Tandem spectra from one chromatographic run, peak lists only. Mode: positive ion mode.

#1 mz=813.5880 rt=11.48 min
123.1230 12
135.0029 9
135.1052 14
150.0669 9
150.1290 100
151.1326 10
158.9645 14
184.0750 46
197.9758 10
203.0681 11
208.0012 21
226.9557 28
243.9386 8
255.9570 10
265.9698 13
268.9395 9
270.9807 15
336.9344 29
360.9439 9
364.9478 9
402.9518 11
404.9201 9
406.9606 8
409.9552 8
430.9162 9
470.9386 8
472.9054 28
473.9164 9
474.9438 8
498.9066 9
561.5521 12
584.8457 9
625.8384 10
706.8524 10
755.5375 8
782.5800 11

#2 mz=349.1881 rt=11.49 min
164.9363 30
287.9051 8
349.1929 100

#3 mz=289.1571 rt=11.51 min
125.9994 97
160.9876 74
175.1261 100
244.1127 94
247.1194 75
248.2031 69
265.0508 83
273.1267 66

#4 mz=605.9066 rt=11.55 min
125.1385 22
129.9913 39
135.0034 22
150.1327 58
158.9684 49
198.9571 26
200.9557 100
218.9246 24
226.9537 63
230.9342 26
236.9889 22
249.1617 22
254.2945 25
265.9657 62
276.1544 21
282.3174 78
294.9513 20
300.3246 18
307.9392 18
336.9285 20
362.9276 18
388.8964 24
420.3194 20
441.9295 18
461.2688 21
477.0583 18
520.6014 22
521.6078 20
522.5991 18
531.8481 19
544.5074 18
570.9002 22
577.5529 20
600.4947 20
602.9600 18
603.4402 24

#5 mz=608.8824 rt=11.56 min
129.9896 13
133.0221 9
135.0041 10
150.1316 9
158.9660 18
195.0965 11
197.9771 13
200.9540 100
202.9632 10
226.9582 34
228.1572 10
254.2881 10
255.2347 13
265.9675 20
270.9770 30
271.9768 12
275.1335 11
282.3196 79
283.3229 13
289.8670 11
298.9053 15
336.9325 39
337.9278 10
359.1313 13
379.9065 13
408.9001 11
426.2564 13
454.4849 12
467.0055 10
502.8798 13
511.5751 12
520.5838 17
538.8057 14
576.8788 11
606.4193 11
607.3810 12

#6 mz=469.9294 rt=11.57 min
129.9864 100
132.9877 35
158.9686 27
197.9785 28
198.9879 33
200.9575 63
203.2071 13
215.0286 16
223.9055 6
226.9528 20
265.9615 25
280.3039 27
330.9023 18
333.1070 12
439.3143 28
445.0687 21
449.2265 21
466.1715 13
468.2363 20

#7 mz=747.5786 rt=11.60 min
135.0034 25
158.9658 20
178.8353 17
180.0403 17
184.0744 66
185.0794 21
200.9669 36
226.9559 100
242.9326 19
270.9832 19
336.9349 65
338.9702 21
404.9227 37
406.9547 32
408.9484 17
461.1876 16
472.9056 58
473.9047 22
474.9486 27
511.9083 19
530.9764 17
540.8945 35
546.8318 18
560.3265 20
605.5541 71
606.5594 58
611.1094 28
634.8873 18
679.4505 16
707.5034 21
710.4045 20
741.8693 21
744.5925 50
744.8482 32
745.5654 19
747.5739 33

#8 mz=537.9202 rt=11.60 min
90.9748 10
129.9897 17
131.9866 6
132.9647 12
158.9672 28
160.8520 9
162.9360 9
176.0676 14
197.9758 17
200.9548 100
201.0285 14
221.9770 10
226.9555 23
237.1482 9
265.9648 14
277.0547 16
284.2964 11
285.2267 10
295.1154 10
298.9175 17
331.9022 10
343.1449 16
359.1766 12
379.1620 8
420.8582 11
422.8488 14
423.2295 10
424.8975 6
495.2594 13
518.5624 9

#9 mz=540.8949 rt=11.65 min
104.9964 11
129.9874 12
134.0201 10
135.0063 53
136.0135 11
146.9842 13
150.1254 15
158.9687 21
175.1156 13
197.9817 12
198.0402 13
200.9536 100
201.9438 14
202.9632 11
202.9916 16
215.9664 10
222.9417 13
226.9554 15
227.9528 12
228.9485 9
242.9574 10
253.1058 10
254.2913 10
265.9573 14
266.2861 12
270.9814 9
275.2721 9
290.8946 11
297.3349 8
302.3110 8
336.9209 11
352.8120 12
397.2533 8
407.1072 12
467.0786 16
510.8552 11

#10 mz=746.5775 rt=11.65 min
123.1186 15
135.0036 32
146.9866 14
158.9620 26
165.1664 15
184.0746 50
200.9536 58
213.1213 19
226.9532 27
227.9544 28
266.2598 20
268.9395 17
270.9799 49
308.3055 26
309.3167 16
311.3185 15
336.9323 51
337.9372 21
338.9990 18
340.2937 14
343.0048 19
361.2881 14
404.9322 17
406.9520 19
430.9196 15
438.9015 17
443.2567 21
465.2095 14
502.8575 18
563.8275 15
569.4698 17
577.1369 14
605.5575 100
606.5641 41
607.2829 14
607.5588 21

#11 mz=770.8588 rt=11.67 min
158.9673 6
164.0116 18
184.0736 25
226.9543 100
227.9661 6
265.9647 7
270.9734 6
285.1393 5
294.9418 17
298.9294 7
307.9496 6
362.9317 55
363.9288 9
411.2416 5
426.1373 7
430.9178 28
431.9166 5
472.9139 5
473.9121 5
490.3995 5
594.8169 6
604.5591 7
611.1979 5
627.5358 12
628.5351 6
637.8796 6
647.5792 6
687.0924 5
703.0374 5
724.4854 5
725.5175 15
727.5098 5
733.8415 5
756.5554 8
768.5672 15
768.8579 8

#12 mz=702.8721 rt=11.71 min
135.0039 4
158.9664 16
166.0885 4
169.0434 5
175.0366 5
226.9539 100
240.9390 4
294.9394 17
299.0258 4
317.2493 5
339.2899 6
352.8942 5
362.9304 26
363.9410 6
364.9744 4
368.0376 5
408.9122 4
430.9148 19
433.3862 4
434.9014 4
566.2165 5
627.6071 4

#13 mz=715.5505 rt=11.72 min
158.9687 12
195.0103 8
200.9518 10
226.9480 15
228.9545 8
243.9511 9
268.9362 7
276.9487 7
294.9410 8
304.9737 8
310.9331 9
310.9570 9
354.9197 6
363.2958 8
375.9524 6
378.9190 7
434.8914 7
437.1812 7
459.4113 8
472.9032 8
477.3018 6
495.5872 7
504.4117 7
515.9010 8
549.3058 7
598.8582 6
647.5646 100
648.5692 44
649.5802 7
650.5684 9
652.1378 7
652.2649 6
681.4388 7
681.9428 8
685.4501 9
692.8375 7

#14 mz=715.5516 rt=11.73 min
158.9683 18
167.0825 7
226.9568 23
242.9263 10
243.9386 7
265.9683 9
270.9668 10
276.9256 7
289.1592 7
294.9368 7
304.2588 8
306.9447 9
307.9776 8
309.9821 8
310.9254 8
311.0131 10
311.9417 12
330.2582 7
338.2739 7
354.1815 7
362.9259 9
363.2806 13
375.9390 8
378.9127 8
466.8589 7
488.8626 8
528.9167 10
566.3301 9
573.4834 8
647.5642 100
648.5660 39
649.5598 25
660.8779 10
712.5865 7
712.9078 7
713.5988 8

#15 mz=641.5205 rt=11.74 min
146.9843 14
150.1279 14
158.9652 22
174.9576 10
180.9789 10
197.9842 10
200.9636 16
216.9297 11
226.9558 18
244.9773 9
270.9832 11
294.2032 11
299.0189 10
301.1840 8
301.2082 8
309.9856 10
311.2887 15
319.2197 12
327.3279 13
341.3077 11
343.0159 8
353.0625 12
363.9296 12
370.8914 11
378.9218 10
380.0151 9
420.8582 11
437.1895 8
439.2351 16
484.5292 8
577.3569 9
600.5093 10
606.8269 10
624.8232 10
639.4135 14
641.5148 100

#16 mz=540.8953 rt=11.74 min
129.9981 11
132.9902 18
135.0061 33
158.9695 13
184.0817 5
196.0037 17
200.9541 100
224.9669 14
226.9575 17
230.0641 8
242.9388 7
247.8834 9
254.2818 13
257.1875 10
265.9615 13
267.9710 13
268.3035 10
268.9460 21
270.8751 7
270.9823 11
271.2913 6
281.1309 11
283.3308 8
283.7464 8
301.2082 12
398.8773 10
436.2455 8
454.2983 9
467.2636 12
469.1929 12
477.2192 13
478.5026 7
492.5703 12
498.8178 13
538.3508 9
539.1984 11

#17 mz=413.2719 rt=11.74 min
135.0011 27
140.9597 23
150.1279 100
151.1318 38
158.9620 29
162.9400 28
182.9601 11
189.0179 19
230.9312 24
240.9174 17
258.1139 20
275.0938 19
289.8737 21
301.1397 62
301.2151 9
335.2426 16
343.1339 35
370.1252 24
411.2918 28

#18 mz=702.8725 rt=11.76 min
95.0863 4
150.1328 5
158.9671 10
184.0818 4
197.9786 4
200.9516 5
226.9544 100
227.8867 6
230.9282 5
268.9591 4
295.9433 5
336.9209 5
339.2933 4
340.3084 4
362.9294 24
363.9409 4
364.2637 4
364.9402 5
393.2492 5
405.9276 4
429.2859 5
430.9258 9
432.9223 4
450.8689 5
459.2535 5
462.3037 4
502.0054 4
601.1923 6
640.8133 6
700.6595 5

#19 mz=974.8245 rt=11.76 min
174.9392 29
226.9547 81
265.9745 24
270.9701 23
294.9370 22
347.1565 20
353.2757 18
354.8972 23
364.9326 18
367.1714 20
420.8827 25
430.9197 100
433.9125 18
459.1597 18
474.9308 19
498.9017 64
540.8958 19
566.1881 18
566.9018 91
567.8937 20
581.0545 19
597.3630 18
634.8831 73
636.9149 22
660.8625 18
675.5861 19
702.8510 33
702.8860 32
750.9385 19
782.5682 20
803.5743 23
809.5768 21
815.7722 22
825.4583 22
864.1423 20
904.2386 20

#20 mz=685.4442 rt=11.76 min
90.9786 23
135.0081 19
158.9620 21
176.9375 16
208.9495 18
226.9570 56
232.9134 18
237.1022 18
239.0983 14
242.9233 21
265.9615 18
268.9460 13
270.9781 19
298.9260 18
336.9282 14
341.3261 27
348.9276 18
352.9092 19
366.9198 25
381.3042 17
414.2660 13
477.0236 17
481.2012 18
481.2885 16
485.2172 17
492.9281 13
509.9380 15
512.3677 17
530.8526 24
551.3694 18
588.8038 16
616.5341 17
619.5256 16
619.5445 13
619.8484 16
685.4362 100

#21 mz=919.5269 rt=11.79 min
201.9636 6
226.8664 6
226.9544 100
226.9893 6
227.9602 11
239.1322 5
293.1460 12
294.9403 18
295.9462 6
303.2356 6
336.9307 11
379.9221 6
430.9319 9
443.7765 5
446.8956 6
447.9195 9
513.9862 10
514.9830 7
599.9243 7
647.5656 6
648.5699 8
660.9137 6
693.7965 5
709.1083 5
714.8860 5
718.8557 9
720.8634 5
723.4886 11
723.5750 8
758.6040 7
782.5776 22
783.5761 19
784.5767 9
790.5560 5
809.8940 5
816.5796 7

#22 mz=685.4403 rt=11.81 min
90.9748 25
129.9868 19
140.1481 20
158.9670 22
200.9572 21
211.1011 20
216.9297 23
226.9524 38
230.9373 24
243.9480 20
281.9457 22
288.9359 21
290.9862 17
309.9926 24
312.9500 15
328.8997 19
330.2618 19
366.9047 18
395.8979 17
413.2580 17
415.8757 16
415.9447 21
430.9121 20
459.8380 19
459.9020 20
472.8989 19
550.8555 18
578.8403 17
598.8475 19
615.5065 18
616.4965 31
619.8138 19
620.5359 22
683.5236 17
683.5918 21
685.4445 100

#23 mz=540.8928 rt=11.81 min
129.9884 55
133.9925 28
135.0054 33
158.9622 28
163.0732 17
196.1375 30
197.9757 39
200.9556 100
201.9579 42
205.0411 56
226.9574 35
251.8567 15
255.2983 33
265.9518 38
269.3052 44
270.9439 44
270.9724 32
273.0380 23
283.2806 29
334.8565 36
337.1730 17
375.9215 30
467.2421 27
477.0845 34
492.5659 25
497.2856 5
537.5868 41
538.3715 26
539.2723 30
539.3510 30

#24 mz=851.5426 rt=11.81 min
153.1693 22
158.9670 97
184.0744 26
189.1356 14
200.9467 21
216.9230 16
226.9535 100
227.9559 16
227.9769 16
270.9799 17
294.9410 16
311.9249 19
339.2152 16
365.2025 14
369.8917 15
375.9280 15
379.9297 16
404.9137 36
430.9163 23
442.2224 19
443.9248 19
446.9095 15
466.8636 15
510.9541 18
511.9398 16
556.9257 16
567.3679 16
608.8926 20
615.5040 17
647.5543 30
686.1798 16
723.4839 36
760.8256 15
782.5681 97
783.5663 62
811.5713 18

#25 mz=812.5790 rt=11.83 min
134.0985 14
135.1051 16
146.9866 8
150.1286 100
150.1576 7
151.1343 15
184.0757 37
197.9786 8
200.9534 19
208.0011 8
226.9526 19
227.9589 9
245.1337 10
265.9743 7
271.9866 7
336.9342 26
340.3268 8
361.3562 7
362.9272 8
401.9534 7
404.9247 15
407.9550 8
430.9179 14
431.9456 7
472.8983 9
495.5695 7
542.9621 8
628.5897 7
670.8715 8
742.5417 7
749.5049 8
750.5230 7
757.5383 8
783.5768 8
808.5951 8
809.5849 11

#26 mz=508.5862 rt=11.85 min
158.9633 6
177.0910 7
199.1003 8
202.9320 6
205.0839 6
216.9268 6
226.2553 6
226.9624 8
230.9342 10
239.1322 7
242.2847 6
244.9748 7
251.1276 9
254.2863 8
264.9336 7
270.3382 8
270.9898 9
283.0529 7
284.3032 8
302.2210 6
304.2206 7
304.9674 7
307.0632 7
311.1255 8
334.2086 9
371.1674 6
372.1688 6
375.3353 6
479.2822 8
486.3621 9
492.2302 6
505.3285 6
505.5477 5
506.2415 8
506.3335 6
508.5841 100

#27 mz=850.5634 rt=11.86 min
158.9638 25
188.1461 8
226.9540 100
227.9606 13
265.9647 13
292.9109 9
294.9389 12
353.9306 7
362.9216 11
430.9274 8
443.9400 8
446.9011 8
472.8989 9
514.8799 9
520.6174 11
572.8658 7
577.0318 6
579.9085 17
582.8749 7
602.8477 9
608.8680 9
619.5463 6
633.8748 6
647.5629 21
649.5551 8
694.2841 8
711.1713 7
717.5277 8
735.3303 10
758.8617 7
770.8824 7
782.5645 20
783.5877 25
812.8815 7
824.5437 6
850.5647 14

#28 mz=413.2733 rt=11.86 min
129.9845 31
150.1279 100
162.9385 35
181.0833 40
189.0152 39
225.1162 44
261.1282 59
302.1311 35
319.8459 39
355.1935 36
371.1712 52
372.1688 36
396.2385 32

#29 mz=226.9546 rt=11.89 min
90.9767 41
120.0791 44
168.0822 50
169.0848 51
171.0547 27
182.0890 46
183.0974 68
184.0995 100
184.2140 46
199.1227 46
211.1329 54
212.1202 32
225.1371 27

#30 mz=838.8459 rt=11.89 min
150.9801 9
158.9681 7
173.0781 11
184.0763 9
226.9528 67
265.9615 8
270.9898 10
294.9468 15
295.9518 10
301.1529 7
362.9290 63
363.9366 9
430.9187 100
431.9231 19
489.9589 7
498.9001 26
498.9344 20
499.9140 10
566.8958 17
570.9002 9
625.8633 8
634.8723 8
648.5446 8
649.5891 7
684.7938 8
693.8699 8
702.8568 8
707.1276 9
728.8486 8
756.5585 9
767.4107 7
770.4349 8
782.5506 7
808.2467 8
835.5812 10
835.7423 7

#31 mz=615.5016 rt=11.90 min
124.0434 22
135.0034 15
143.0181 5
177.0328 19
200.9608 15
216.9209 10
226.9534 55
265.9680 10
275.9065 23
278.9861 9
298.9191 16
313.2810 14
314.2787 21
336.9173 20
342.0472 18
359.2370 8
359.2650 20
360.2675 20
366.9008 13
402.9898 12
403.3094 15
443.9358 15
473.3621 13
478.9207 14
505.8341 16
516.8055 22
527.8351 11
553.3667 14
555.5833 9
557.4049 14
577.4382 16
587.5537 11
612.3301 24
613.2908 15
613.5669 15
615.5045 100

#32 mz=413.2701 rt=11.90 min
119.0911 32
137.0577 26
140.9644 20
150.0694 32
150.1296 100
151.1269 24
171.0119 41
175.0339 29
190.0179 32
209.0761 39
301.1460 32
323.1216 24
346.1561 13
357.2105 12
371.1635 28
411.3102 31

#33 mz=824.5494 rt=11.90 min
146.9842 23
164.1449 24
184.0709 27
196.0985 27
200.9523 22
202.9944 27
216.9385 22
226.9545 54
265.9615 31
292.9654 38
312.0002 27
322.9928 21
362.9369 27
375.9679 33
462.2010 32
465.2524 36
470.8411 24
472.9075 22
541.9238 36
558.8342 22
573.8570 23
575.8659 22
647.2275 34
647.5666 31
661.8248 22
666.8209 56
667.8440 26
680.8415 28
685.4449 24
751.5167 26
756.5715 100
764.5796 22
811.8889 32
822.4135 24
822.5684 24
822.6436 22

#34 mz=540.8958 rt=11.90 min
129.9893 17
130.0033 20
135.0046 14
145.9630 13
149.9987 14
150.1279 19
158.9666 22
178.0962 12
197.9786 14
200.9539 100
202.0032 4
203.0681 7
226.9594 14
227.2053 4
254.2881 15
255.2888 18
265.9608 23
270.9832 12
272.9821 12
282.2800 14
284.3132 5
300.3108 11
303.2321 9
329.2499 16
330.8951 15
368.8322 9
399.9353 10
471.1909 11
519.2062 16
538.3715 11
538.4039 16
538.5793 19

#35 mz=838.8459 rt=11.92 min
158.9670 8
173.0796 12
176.9428 8
216.9239 9
226.9535 70
227.9529 19
256.9737 15
276.9289 10
294.9433 17
311.9580 8
355.1672 7
362.9281 94
378.9218 10
407.0350 12
430.9193 100
431.9080 14
432.9241 8
433.9996 10
462.8559 10
495.8620 9
498.9048 27
499.9341 8
502.0144 7
519.8004 10
526.8389 8
566.8870 8
635.5244 8
647.5525 8
652.6157 8
721.3337 10
770.8658 11
780.6993 12
782.5731 10
784.5131 10
828.7608 8
836.0377 12

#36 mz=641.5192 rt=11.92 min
123.0413 6
129.9887 8
146.9830 9
158.9686 11
200.9543 7
217.1056 6
226.9561 10
244.9530 7
256.9067 5
273.0347 8
273.1794 5
279.0459 8
299.0705 7
302.9861 8
310.9219 5
337.2741 6
338.3032 8
339.3018 8
345.1792 6
356.3534 5
359.2672 6
361.2768 13
362.9279 8
368.1522 6
368.8781 9
372.1726 6
430.9163 6
437.2187 9
472.9119 6
492.8530 8
537.1393 6
556.8177 11
600.9094 8
624.8132 5
639.3884 5
641.5167 100

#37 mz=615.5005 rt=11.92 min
158.9639 58
190.9380 7
226.9534 71
270.9734 25
283.1132 31
298.9122 28
303.2356 7
329.2463 12
333.9430 27
343.1302 21
352.8942 32
361.0952 12
362.9431 26
366.9160 19
383.8890 8
434.9039 14
480.2761 26
497.0193 8
502.3132 11
544.7535 14
548.8069 24
555.0533 12
591.1434 10
601.0801 11
612.5321 16
613.3583 29
613.4042 22
613.4634 29
615.5020 100

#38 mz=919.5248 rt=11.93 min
136.1157 10
158.9634 23
200.9552 7
201.9551 10
226.9555 100
227.9547 11
260.9546 8
265.9680 7
268.9754 11
294.9437 22
343.1560 7
362.9393 8
366.9160 9
375.9486 9
430.9198 8
507.1599 8
508.9363 9
516.9340 8
528.1461 7
579.9373 10
583.8739 7
615.1454 7
634.8874 8
647.5518 7
665.5213 7
702.9055 7
723.5027 7
728.8631 12
762.8196 8
782.5755 40
783.5912 16
784.7305 7
805.5671 7
848.6448 7
848.8303 8
917.0909 11

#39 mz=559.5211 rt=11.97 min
123.0479 6
129.9936 6
158.9660 16
162.9436 6
197.1198 6
197.9702 5
200.9567 8
217.9245 7
218.0773 7
218.9187 9
226.9522 23
231.0643 5
240.9174 12
241.9131 6
265.9647 6
276.9421 9
287.0952 6
289.1796 6
295.1803 6
299.9212 9
301.2151 6
312.8690 6
330.8951 5
359.1502 6
364.9326 6
402.2191 7
421.2375 8
431.3956 5
434.8914 5
490.3114 7
493.3568 6
502.8976 5
517.3078 6
557.4753 6
557.5552 8
559.5230 100

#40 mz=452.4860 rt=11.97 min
131.0600 11
137.1182 11
172.1183 12
175.0155 7
189.1383 8
200.2026 10
200.9495 9
201.2063 13
206.8976 7
226.9534 9
230.9222 10
243.9324 10
247.1695 14
256.2851 9
267.1182 7
271.1569 2
298.3138 5
312.8796 16
316.2080 18
317.1607 12
320.1342 14
326.3529 9
329.1705 11
367.2172 9
379.2899 9
385.1730 8
386.2635 7
396.4207 8
413.2661 7
425.1847 12
450.0030 5
450.2479 11
452.4886 100

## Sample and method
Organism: Homo sapiens
Acquired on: maXis
Extract: ethyl acetate then methanol
Clinical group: cystic fibrosis
Method: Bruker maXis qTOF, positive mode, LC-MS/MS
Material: sputum
Title: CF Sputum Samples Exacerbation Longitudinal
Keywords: cystic fibrosis, sputum
